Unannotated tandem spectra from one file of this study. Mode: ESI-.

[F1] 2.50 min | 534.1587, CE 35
strong (over 25%):
290.088
weak (up to 25%):
170.045,272.077,291.091,308.098,325.904,352.824,378.141,391.767,414.759,421.001,422.130,435.892,442.913,453.893,516.147

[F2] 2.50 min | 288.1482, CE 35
strong (over 25%):
270.135
weak (up to 25%):
209.050,245.101,253.107,270.932,271.139

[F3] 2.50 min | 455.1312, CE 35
strong (over 25%):
365.135
weak (up to 25%):
166.017,267.074,334.989,335.062,335.991,336.065,346.989,359.033,364.999,366.002,366.138,387.117,388.120,409.099,419.054,420.057,437.020

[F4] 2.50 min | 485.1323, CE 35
strong (over 25%):
365.171
weak (up to 25%):
245.118,246.121,317.934,365.078,366.175,395.091,412.916,413.057,444.077,446.185,467.129,468.131

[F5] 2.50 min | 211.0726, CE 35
strong (over 25%):
167.082
weak (up to 25%):
80.965,96.960,124.007,138.055,149.071,152.001,166.944,167.900,167.952,168.065,168.085,184.061,192.981,193.050

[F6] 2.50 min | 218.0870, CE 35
strong (over 25%):
128.046,200.074
weak (up to 25%):
88.048,89.032,96.968,129.050,130.077,146.059,156.080,173.124,174.093,201.078

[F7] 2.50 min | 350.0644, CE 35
strong (over 25%):
175.024,230.049,252.842,291.035,307.057,333.036
weak (up to 25%):
113.024,115.003,127.003,157.013,183.859,193.035,214.017,230.114,231.052,232.874,233.873,234.051,234.869,236.020,237.088,247.838,249.834,250.846,251.845,270.828,279.982,304.038,306.831,307.921,308.060,321.806,325.931,327.823,332.006,332.090

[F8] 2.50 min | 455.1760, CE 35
strong (over 25%):
335.096,365.036,365.172
weak (up to 25%):
166.036,267.102,322.032,329.056,335.023,336.026,336.099,347.024,357.038,359.069,364.947,365.110,366.039,366.175,375.987,387.156,388.159,409.010,409.139,410.067,419.096,420.099,437.002,437.064

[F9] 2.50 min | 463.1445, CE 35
strong (over 25%):
365.167
weak (up to 25%):
300.046,307.069,312.858,330.059,344.070,358.057,366.170,372.073,374.089,390.928,417.097,418.080,420.099,427.030,427.991

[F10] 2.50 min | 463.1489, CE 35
strong (over 25%):
365.172
weak (up to 25%):
300.050,330.064,344.076,358.061,366.175,372.078,374.094,387.155,390.932,392.090,417.102,418.085,420.104,427.035,427.996

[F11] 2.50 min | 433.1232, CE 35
strong (over 25%):
387.117
weak (up to 25%):
267.074,365.135,366.138,378.997,388.120

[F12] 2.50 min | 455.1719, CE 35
strong (over 25%):
365.031,365.167
weak (up to 25%):
166.031,267.098,292.013,310.129,321.032,322.026,329.051,335.018,335.091,336.021,336.095,347.019,348.022,357.033,359.065,366.034,366.170,375.981,377.032,383.091,387.151,388.154,409.136,419.091,420.094,436.999,437.058,438.063

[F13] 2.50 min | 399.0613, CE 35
strong (over 25%):
279.100,301.084
weak (up to 25%):
232.898,242.001,280.104,301.961,302.088,308.990,309.962,310.133,326.847,326.954,344.860,355.245,355.942,373.040,380.929,381.039,381.936

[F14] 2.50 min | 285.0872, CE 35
strong (over 25%):
113.033,175.040
weak (up to 25%):
85.036,95.021,96.967,99.016,103.012,109.038,114.037,117.029,128.046,129.030,157.027,166.032,176.043,241.995,267.075

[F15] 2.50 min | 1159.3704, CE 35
strong (over 25%):
1110.382,1110.884,1111.385
weak (up to 25%):
1111.886

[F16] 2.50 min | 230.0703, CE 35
strong (over 25%):
150.105
weak (up to 25%):
79.964,80.972,110.001,151.109,185.073,185.943,186.016

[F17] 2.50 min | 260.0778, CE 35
strong (over 25%):
242.067
weak (up to 25%):
145.061,160.061,170.973,188.912,241.083,243.070

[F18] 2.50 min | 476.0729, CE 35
strong (over 25%):
254.981,300.039,324.072,346.054,396.114
weak (up to 25%):
175.024,193.035,209.892,210.900,216.910,222.900,222.991,247.839,260.023,264.910,282.029,284.936,312.930,325.075,325.904,326.908,326.964,332.921,344.922,347.057,377.896,377.961,397.118,404.850,408.025,429.949,430.006,431.838,432.971,439.942,458.950

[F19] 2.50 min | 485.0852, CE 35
strong (over 25%):
365.135
weak (up to 25%):
245.093,246.096,365.042,366.138,395.053,444.034,446.141,467.083,468.087

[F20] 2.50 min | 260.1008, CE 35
strong (over 25%):
242.088
weak (up to 25%):
160.075,221.862,241.093,241.104,243.092

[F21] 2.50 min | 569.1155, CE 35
strong (over 25%):
393.082
weak (up to 25%):
394.085,523.032

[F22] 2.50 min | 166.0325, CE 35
strong (over 25%):
102.064,106.990,122.035,124.018
weak (up to 25%):
59.018,71.019,79.964,80.971,87.052,96.968,100.049,101.033,108.029,117.065,122.071,123.038,124.051,125.002,137.055,147.079,148.061

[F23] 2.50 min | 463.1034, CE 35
strong (over 25%):
365.135
weak (up to 25%):
232.874,245.093,307.043,312.831,358.025,366.138,417.061,420.062

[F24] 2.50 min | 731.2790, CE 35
strong (over 25%):
365.134
weak (up to 25%):
245.092,246.096,285.061,364.911,366.138,446.017,659.071,695.169,701.735,702.238

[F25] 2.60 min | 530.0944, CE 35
strong (over 25%):
432.125
weak (up to 25%):
410.738,411.060,414.114,433.129,450.894

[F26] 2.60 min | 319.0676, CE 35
strong (over 25%):
289.021
weak (up to 25%):
290.007,301.031,301.048

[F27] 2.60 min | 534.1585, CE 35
strong (over 25%):
290.088
weak (up to 25%):
170.045,291.092,308.099,315.967,319.066,325.904,352.825,358.091,358.907,378.141,414.165,414.200,414.760,421.000,422.130,435.891,435.935,446.871,447.957,453.894,454.979,504.232,516.147

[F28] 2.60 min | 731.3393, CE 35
strong (over 25%):
365.163
weak (up to 25%):
245.110,285.083,364.939,366.167,659.127,695.225,701.795,713.213

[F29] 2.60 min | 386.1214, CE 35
strong (over 25%):
267.097,368.105
weak (up to 25%):
155.057,166.030,168.043,196.044,196.901,197.046,197.083,212.037,218.085,249.968,252.084,266.137,270.096,271.080,285.081,288.144,289.149,297.111,299.001,299.125,306.066,321.842,340.031,341.022,341.988,342.029,342.996,343.026,344.982,352.109,359.015,368.009,369.046,369.109

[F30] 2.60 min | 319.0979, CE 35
strong (over 25%):
289.084
weak (up to 25%):
113.035,175.042,290.088,301.085,302.081

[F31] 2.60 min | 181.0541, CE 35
strong (over 25%):
110.046,138.044,156.056,166.029
weak (up to 25%):
59.019,71.021,73.036,85.037,89.033,101.034,111.050,112.062,113.035,121.041,131.047,137.036,152.932,163.077,165.021

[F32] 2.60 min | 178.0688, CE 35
strong (over 25%):
133.978
weak (up to 25%):
133.982,135.038

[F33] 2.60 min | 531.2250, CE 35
strong (over 25%):
410.204,444.191
weak (up to 25%):
182.092,210.076,216.080,227.103,279.109,280.112,303.113,313.097,393.177,400.129,411.207,427.165,440.884,445.194,514.197,515.200

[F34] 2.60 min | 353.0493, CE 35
strong (over 25%):
307.043
weak (up to 25%):
175.024,254.884,262.857,280.945,285.061,306.899,306.941,308.046,308.087,334.067

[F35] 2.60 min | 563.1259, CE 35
strong (over 25%):
476.092
weak (up to 25%):
232.874,357.088,389.060,390.063,444.021,444.080,444.119,465.761,477.095

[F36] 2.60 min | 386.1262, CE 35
strong (over 25%):
267.101,342.033,343.031
weak (up to 25%):
197.052,197.088,243.869,288.149,295.953,297.116,299.006,299.130,306.071,306.835,314.924,314.946,315.062,318.903,321.845,334.102,340.036,340.870,341.026,341.081,341.993,343.001,352.114,359.020,368.014,369.052,369.081,369.141

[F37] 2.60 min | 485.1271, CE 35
strong (over 25%):
365.166
weak (up to 25%):
245.113,246.117,317.930,366.169,395.087,413.054,446.180,467.123,468.127

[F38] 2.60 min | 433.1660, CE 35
strong (over 25%):
387.155
weak (up to 25%):
243.869,249.111,267.102,334.927,342.073,342.931,343.076,344.074,360.949,362.016,365.171,366.175,379.034,388.159,388.901,415.032

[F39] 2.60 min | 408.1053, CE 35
strong (over 25%):
288.144,390.092
weak (up to 25%):
218.885,251.135,253.104,267.096,270.132,271.136,289.092,289.148,310.128,311.132,317.931,318.901,319.094,341.060,372.189,389.216,390.174,390.219,391.096

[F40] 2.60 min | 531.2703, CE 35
strong (over 25%):
410.238,444.229
weak (up to 25%):
182.106,210.093,216.098,227.121,279.132,280.136,303.138,313.123,332.951,393.210,400.163,411.242,427.201,445.232,513.257,514.241,515.244
